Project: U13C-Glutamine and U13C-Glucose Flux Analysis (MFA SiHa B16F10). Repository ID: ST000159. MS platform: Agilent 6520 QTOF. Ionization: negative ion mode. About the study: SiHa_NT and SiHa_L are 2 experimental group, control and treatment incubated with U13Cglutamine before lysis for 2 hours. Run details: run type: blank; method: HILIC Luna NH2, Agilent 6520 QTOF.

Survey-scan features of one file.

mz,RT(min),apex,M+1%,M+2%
353.856,16.76,9.4e2,-,-
455.832,16.76,8.7e2,-,-
162.893,16.77,1.2e3,-,-
308.080,16.77,1.1e3,-,-
1041.042,16.77,9.8e2,-,-
442.866,16.81,1.0e3,-,-
454.793,16.81,9.1e2,-,-
317.848,16.82,1.3e3,-,-
239.870,16.84,1.2e3,-,-
318.150,16.84,1.1e3,-,-
176.978,16.84,9.9e2,-,-
602.329,16.84,9.3e2,44,-
442.871,16.84,9.3e2,-,-
156.894,16.84,9.0e2,-,-
579.814,16.84,8.0e2,-,-
260.919,16.84,7.6e2,-,-
315.849,16.86,1.8e3,-,-
312.850,16.86,1.4e3,-,-
242.872,16.86,1.4e3,-,-
265.007,16.86,1.1e3,-,-
160.893,16.86,9.7e2,-,-
259.921,16.86,8.6e2,-,-
287.919,16.86,7.6e2,-,-
578.816,16.87,1.6e3,49,-
271.100,16.87,1.3e3,-,-
587.307,16.87,1.2e3,59,-
378.816,16.87,8.5e2,-,-
476.313,16.87,8.4e2,-,-
493.312,16.87,8.2e2,-,-
438.781,16.87,7.8e2,-,-
236.872,16.89,1.3e3,-,-
458.821,16.89,1.1e3,-,-
320.852,16.89,1.1e3,-,-
272.091,16.89,8.2e2,-,-
656.791,16.89,7.5e2,57,-
316.848,16.91,1.6e3,-,-
120.038,16.91,1.1e3,-,-
577.816,16.91,7.9e2,-,-
311.903,16.92,1.4e3,-,-
448.270,16.92,1.1e3,-,-
673.374,16.92,8.1e2,-,-
235.180,16.92,7.9e2,-,-
413.858,16.92,7.7e2,-,-
438.964,16.92,7.5e2,-,-
264.006,16.96,1.7e3,-,-
536.807,16.96,1.4e3,-,-
198.955,16.96,1.0e3,-,-
405.158,16.96,1.0e3,-,-
455.822,16.96,9.1e2,-,-
265.002,16.97,1.1e3,-,-
371.868,16.97,9.8e2,-,-
457.291,16.99,9.0e2,-,-
177.036,17.01,1.3e3,-,-
233.046,17.01,1.2e3,-,-
285.091,17.01,1.1e3,-,-
533.812,17.01,1.0e3,-,-
196.993,17.01,9.6e2,-,-
171.136,17.01,7.4e2,-,-
253.020,17.02,1.1e3,-,-
356.991,17.02,1.0e3,-,-
285.098,17.02,9.8e2,-,-
137.936,17.02,9.4e2,-,-
247.048,17.02,8.1e2,-,-
312.987,17.02,7.5e2,-,-
552.818,17.04,1.3e3,-,-
308.078,17.04,1.2e3,-,-
463.275,17.04,1.1e3,-,-
265.006,17.04,9.8e2,-,-
431.833,17.04,8.0e2,-,-
450.282,17.04,7.6e2,-,-
214.915,17.06,1.3e3,-,-
399.860,17.06,7.7e2,-,-
445.285,17.06,7.5e2,-,-
594.773,17.07,1.2e3,44,-
364.890,17.07,1.1e3,-,-
435.279,17.07,1.0e3,-,-
416.871,17.07,8.8e2,-,-
437.971,17.09,1.1e3,-,-
490.801,17.11,1.1e3,-,-
354.857,17.11,1.1e3,-,-
612.784,17.11,8.1e2,-,-
461.292,17.12,1.6e3,-,-
353.856,17.12,9.7e2,-,-
120.036,17.12,9.6e2,-,-
418.248,17.12,9.5e2,-,-
489.298,17.12,9.3e2,-,-
304.168,17.14,1.0e3,-,-
517.853,17.14,9.4e2,-,-
500.844,17.14,9.3e2,-,-
553.818,17.14,8.6e2,-,-
417.270,17.14,7.6e2,-,-
475.303,17.16,1.6e3,-,-
440.873,17.16,1.6e3,-,-
273.003,17.16,1.0e3,-,-
439.877,17.16,1.0e3,-,-
330.903,17.16,8.1e2,-,-
171.140,17.16,7.4e2,-,-
304.170,17.17,1.0e3,-,-
405.156,17.17,1.0e3,-,-
463.281,17.17,9.2e2,-,-
